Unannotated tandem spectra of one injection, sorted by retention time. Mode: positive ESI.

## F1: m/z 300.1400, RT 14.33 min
# mz, abundance
114.0210, 70
127.0374, 115
158.0064, 246
158.9925, 74
178.9915, 109
196.0270, 212
210.0799, 67
211.0388, 287
222.0017, 101
223.2056, 82
225.8633, 140
240.0505, 436
241.1121, 116
254.1008, 514
256.0923, 174
258.2620, 213
258.9435, 96
264.1410, 98
265.3015, 263
272.7585, 95
282.1249, 999
283.1843, 785

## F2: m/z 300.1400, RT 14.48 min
# mz, abundance
82.1016, 52
86.0969, 49
109.0650, 110
131.1176, 72
157.1041, 58
171.0846, 102
181.9400, 34
184.0075, 73
198.1050, 98
199.0699, 102
204.9017, 124
222.2526, 107
239.2836, 119
240.1144, 162
241.1151, 42
254.1025, 48
264.1135, 69
265.2516, 246
280.1719, 91
282.0981, 999
283.1941, 910
283.8279, 69

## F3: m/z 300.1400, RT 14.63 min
# mz, abundance
114.1067, 111
122.0913, 38
137.0564, 48
144.0951, 139
151.1577, 75
169.1584, 86
170.0894, 91
214.8129, 34
222.2656, 60
225.0074, 116
228.0549, 38
240.1151, 171
240.7917, 178
254.2733, 155
255.2346, 70
257.1494, 117
258.1587, 88
273.0064, 115
282.1418, 554
283.2025, 999
283.8645, 42
291.2590, 106

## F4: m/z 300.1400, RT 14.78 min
# mz, abundance
99.1080, 69
111.8508, 90
147.0197, 57
153.0520, 68
153.9667, 118
168.0167, 149
173.1820, 51
186.0895, 61
195.1237, 104
212.0247, 283
218.0561, 121
224.0296, 115
225.0826, 75
240.0322, 54
241.0740, 290
264.1692, 100
265.0462, 111
270.2854, 160
277.0014, 112
282.1021, 984
283.0968, 999
291.2255, 52

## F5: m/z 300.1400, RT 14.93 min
# mz, abundance
98.9385, 83
99.9804, 34
114.0169, 43
133.9740, 70
136.1813, 70
145.0155, 34
153.1952, 119
165.0549, 118
187.1439, 87
195.1791, 103
211.1534, 124
215.0884, 40
223.1049, 148
226.1125, 164
241.1196, 143
244.2521, 44
254.2510, 112
280.1688, 43
282.3207, 495
283.2574, 999
283.9946, 45
291.2839, 58

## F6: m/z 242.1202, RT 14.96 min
# mz, abundance
80.9515, 73
95.1216, 63
107.0802, 43
108.0570, 87
113.0880, 48
138.0500, 58
141.1734, 51
142.1005, 61
154.1006, 73
159.9477, 54
163.1748, 56
179.0980, 83
181.0744, 105
182.0187, 619
183.0161, 364
184.0566, 60
196.1664, 54
199.0478, 87
200.0943, 175
223.1450, 62
224.1933, 999
225.1649, 188

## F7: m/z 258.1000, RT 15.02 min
# mz, abundance
82.9843, 27
93.0326, 24
109.0627, 42
124.1372, 55
155.1887, 46
163.0570, 60
165.1823, 94
167.1279, 92
169.8703, 31
197.0945, 57
198.0475, 106
199.0939, 167
211.2298, 34
212.2066, 27
216.2756, 36
217.0679, 109
223.1066, 44
225.2770, 39
230.0534, 201
239.1044, 27
240.0634, 428
241.0982, 999

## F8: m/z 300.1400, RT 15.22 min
# mz, abundance
73.0972, 68
97.9225, 103
113.0024, 110
113.8890, 195
124.9844, 162
126.0880, 134
167.9911, 323
209.0831, 131
210.9012, 75
218.0513, 229
227.9177, 107
237.1537, 68
240.0508, 388
253.1319, 131
254.1182, 75
255.1912, 82
256.2241, 151
264.1126, 117
269.0238, 65
272.1701, 67
282.2698, 999
283.1108, 819

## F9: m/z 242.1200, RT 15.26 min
# mz, abundance
95.0690, 42
102.0578, 22
106.0224, 65
110.0938, 57
127.0548, 84
154.0313, 21
156.1290, 37
159.0748, 30
178.0645, 36
182.1167, 879
183.0208, 167
185.1326, 60
186.1859, 58
196.1754, 82
198.1012, 128
199.2095, 34
200.0865, 337
205.1589, 32
212.0747, 64
214.2448, 61
224.2448, 999
225.1392, 268

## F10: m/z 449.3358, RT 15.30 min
# mz, abundance
169.0401, 68
261.1703, 96
263.0343, 82
291.1069, 108
312.9445, 79
317.2094, 98
323.2816, 80
349.2603, 93
361.2045, 95
364.0320, 93
365.0105, 157
387.1233, 101
389.1669, 419
391.1484, 251
403.2852, 196
407.2968, 73
408.2190, 84
413.4027, 175
431.2020, 999
432.2156, 283
432.9655, 79
440.4753, 118

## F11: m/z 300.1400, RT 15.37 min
# mz, abundance
97.9943, 107
112.0937, 95
114.1151, 115
130.0492, 110
168.0494, 91
169.0472, 133
182.1135, 110
189.0617, 152
191.1466, 176
211.9147, 110
215.0396, 195
229.7877, 138
237.1155, 213
240.2512, 203
241.2135, 273
245.0651, 212
257.1767, 328
258.0208, 206
264.1640, 145
265.3212, 332
282.1190, 750
283.2076, 999

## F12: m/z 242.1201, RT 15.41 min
# mz, abundance
80.9587, 81
98.1007, 165
112.0760, 175
121.0383, 74
123.0472, 70
127.9952, 78
154.9697, 68
170.0882, 69
180.9298, 139
182.0124, 999
183.0358, 121
186.0954, 139
196.1520, 166
197.2012, 158
199.1240, 243
200.0333, 262
206.1217, 283
207.1062, 99
209.1842, 76
214.2191, 179
224.0557, 844
225.1434, 695

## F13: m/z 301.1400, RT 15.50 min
# mz, abundance
101.1144, 11
125.0312, 12
139.0592, 14
145.0530, 20
155.0929, 55
165.1077, 15
169.1334, 14
196.9545, 12
201.1846, 10
207.2080, 24
223.2769, 39
227.2153, 29
237.1454, 10
240.2625, 856
241.2176, 18
242.0916, 31
248.7624, 13
261.1175, 10
263.1870, 10
283.1770, 205
284.1761, 20
301.1442, 999

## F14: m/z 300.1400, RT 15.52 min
# mz, abundance
70.1005, 109
128.0648, 40
131.0138, 49
166.1030, 91
167.9013, 311
169.0983, 90
170.1857, 52
208.1289, 67
209.1898, 74
211.0173, 30
214.1512, 45
223.1873, 122
231.8113, 52
240.2290, 294
240.9507, 75
242.0316, 71
254.2227, 189
258.1072, 71
260.1061, 36
270.3380, 73
282.1976, 758
283.1280, 999

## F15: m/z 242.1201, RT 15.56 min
# mz, abundance
80.9728, 81
98.0116, 49
105.9292, 60
107.8745, 44
150.1503, 57
157.2060, 93
164.9327, 65
169.0602, 71
178.2027, 44
181.0774, 91
182.1093, 448
183.0540, 130
184.1664, 86
198.9653, 75
200.0527, 269
200.9044, 62
206.1955, 157
208.1648, 41
223.0927, 61
224.1369, 999
225.1599, 483
242.1237, 38

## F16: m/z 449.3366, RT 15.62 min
# mz, abundance
123.1225, 21
141.1304, 42
149.8961, 25
189.0210, 22
291.2130, 40
313.2710, 20
329.0172, 21
333.3120, 26
337.2896, 52
361.3454, 32
369.1921, 19
375.2357, 23
389.2621, 112
391.3988, 69
403.3153, 34
405.2343, 23
407.0565, 19
413.3996, 35
431.2378, 370
432.1934, 57
440.1603, 32
449.3322, 999

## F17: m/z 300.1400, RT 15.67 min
# mz, abundance
97.0434, 89
127.1488, 79
147.1804, 62
194.0067, 59
195.0396, 61
212.1350, 43
215.0138, 69
222.0494, 51
223.1191, 91
232.1803, 60
237.2966, 43
240.1967, 78
241.1061, 47
242.1168, 116
243.2477, 62
244.2654, 87
255.2133, 52
264.3112, 123
265.2947, 104
266.2708, 160
282.2269, 338
283.2408, 999

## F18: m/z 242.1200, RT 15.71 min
# mz, abundance
85.9595, 142
106.1246, 55
137.0528, 67
153.0334, 81
164.9375, 57
166.1168, 161
169.0022, 165
181.1122, 146
182.1503, 358
183.2046, 226
184.0645, 100
196.1082, 145
198.1774, 63
199.2220, 106
200.0758, 134
206.1730, 228
207.0943, 130
208.8154, 54
214.1851, 288
223.1191, 151
224.0865, 999
225.0023, 700

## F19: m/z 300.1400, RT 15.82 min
# mz, abundance
93.9482, 36
125.9439, 42
126.9945, 39
146.0564, 45
151.0893, 30
164.9460, 32
167.0337, 32
168.0101, 52
173.1266, 109
182.1878, 27
214.9989, 42
222.0591, 39
226.1200, 36
237.1981, 49
249.1711, 65
253.9409, 89
258.0956, 216
259.0424, 35
271.1495, 91
272.0664, 54
282.1874, 421
283.1100, 999

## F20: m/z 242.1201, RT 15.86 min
# mz, abundance
80.9945, 72
108.9252, 87
126.0618, 62
141.9249, 202
147.0996, 74
153.0848, 65
156.0956, 46
156.8924, 79
164.0833, 61
166.1115, 47
168.1572, 108
182.0192, 371
183.1356, 187
184.1773, 113
196.1179, 319
197.1223, 187
198.1959, 66
200.0380, 489
205.8927, 254
210.0757, 44
224.2149, 999
225.1774, 307

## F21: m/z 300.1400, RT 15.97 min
# mz, abundance
97.0161, 175
111.0614, 171
139.1298, 33
140.8695, 66
155.0304, 54
164.9292, 62
168.0787, 120
170.1312, 82
179.0621, 110
197.1224, 45
198.2254, 118
208.2110, 47
211.1579, 103
212.1155, 98
213.0181, 30
225.2515, 93
240.2287, 363
242.2086, 174
259.0914, 121
272.0074, 131
282.1222, 533
283.2420, 999

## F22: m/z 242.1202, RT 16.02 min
# mz, abundance
83.0903, 31
98.1234, 23
106.1351, 46
111.0891, 115
113.9503, 27
121.0256, 139
125.1090, 25
127.1000, 54
150.0207, 25
158.0488, 32
165.1898, 23
168.1420, 24
172.0048, 92
178.1104, 24
182.1322, 485
185.1753, 70
196.1889, 332
200.0013, 289
201.0161, 60
206.9717, 39
224.1366, 999
225.1972, 345

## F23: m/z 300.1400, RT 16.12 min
# mz, abundance
111.0741, 105
124.9520, 54
138.0124, 43
154.0577, 130
164.9707, 88
168.0381, 159
199.1051, 49
200.0743, 91
204.0283, 70
205.1596, 60
212.1678, 108
222.0680, 54
223.0892, 51
236.1064, 76
240.1930, 61
258.0133, 56
264.0795, 47
265.2234, 94
272.1965, 81
282.1165, 359
283.1128, 593
300.1423, 999

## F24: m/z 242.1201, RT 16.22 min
# mz, abundance
80.9038, 56
95.0961, 54
106.1452, 144
108.0478, 67
128.1594, 79
130.0816, 183
142.0661, 54
154.0863, 57
156.0197, 121
160.0092, 61
168.1182, 62
169.1925, 124
173.0062, 54
182.0824, 962
182.8117, 158
184.0356, 109
200.0689, 317
212.2209, 77
213.1440, 91
223.2747, 160
224.1058, 999
225.1342, 487

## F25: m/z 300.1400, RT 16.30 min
# mz, abundance
97.0366, 274
114.9600, 30
122.0648, 54
123.1146, 147
138.0831, 56
139.1765, 51
162.1373, 81
165.1310, 45
181.0973, 67
201.0807, 47
207.1396, 54
210.0481, 34
215.0225, 92
240.8290, 57
242.1755, 146
242.9139, 47
256.1218, 71
258.1532, 215
264.1917, 157
265.1339, 159
282.1009, 664
283.0229, 999

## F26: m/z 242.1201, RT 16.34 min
# mz, abundance
70.0257, 52
81.0993, 99
104.1337, 39
106.0837, 45
127.0200, 34
151.1223, 81
153.0706, 35
154.0606, 73
157.0986, 37
167.0494, 90
167.9890, 87
169.0734, 106
170.0666, 34
174.1079, 37
181.0773, 69
182.1240, 822
183.2039, 106
196.1506, 208
199.9850, 299
206.2368, 105
224.0921, 999
224.9867, 214

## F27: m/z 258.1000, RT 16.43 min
# mz, abundance
95.9961, 19
99.1047, 26
110.1218, 29
111.1480, 17
116.8708, 72
132.9166, 34
181.2057, 91
186.1291, 78
195.2033, 37
197.0547, 50
198.0017, 60
201.1700, 26
210.0639, 23
211.1617, 59
212.0769, 57
213.8234, 45
217.0530, 44
226.1073, 17
239.2206, 95
241.1567, 999
241.8300, 37
244.7971, 74

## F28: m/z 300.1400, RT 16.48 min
# mz, abundance
106.0622, 87
107.9685, 94
123.0263, 83
147.1147, 128
151.9275, 80
181.1746, 60
200.1305, 112
202.1140, 67
208.9074, 392
212.1879, 61
215.2697, 108
223.1912, 77
226.1273, 112
239.1164, 98
240.0975, 258
241.2205, 487
242.0919, 136
244.0925, 316
245.2437, 173
264.3148, 145
281.9846, 295
283.1611, 999

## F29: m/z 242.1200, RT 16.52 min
# mz, abundance
98.0872, 105
106.1201, 61
115.0438, 69
123.1169, 88
137.0663, 137
142.0210, 129
154.0452, 82
160.0206, 61
165.0260, 54
169.1910, 237
172.0893, 161
182.0138, 499
183.0653, 240
196.1891, 130
197.1796, 99
201.1122, 117
207.1959, 61
210.2016, 79
212.1131, 96
223.0990, 64
224.0252, 999
225.0703, 443

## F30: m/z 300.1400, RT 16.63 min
# mz, abundance
136.9609, 42
147.0739, 42
163.0226, 17
167.9434, 134
170.1526, 48
171.0972, 65
196.1779, 34
199.1837, 291
208.0982, 109
211.1955, 274
214.1737, 33
214.9833, 260
222.0104, 53
226.2067, 122
228.8557, 125
240.1389, 241
242.0714, 28
245.0995, 107
265.2843, 112
266.2652, 107
282.1923, 602
283.2233, 999

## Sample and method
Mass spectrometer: LTQ Velos ETD
Run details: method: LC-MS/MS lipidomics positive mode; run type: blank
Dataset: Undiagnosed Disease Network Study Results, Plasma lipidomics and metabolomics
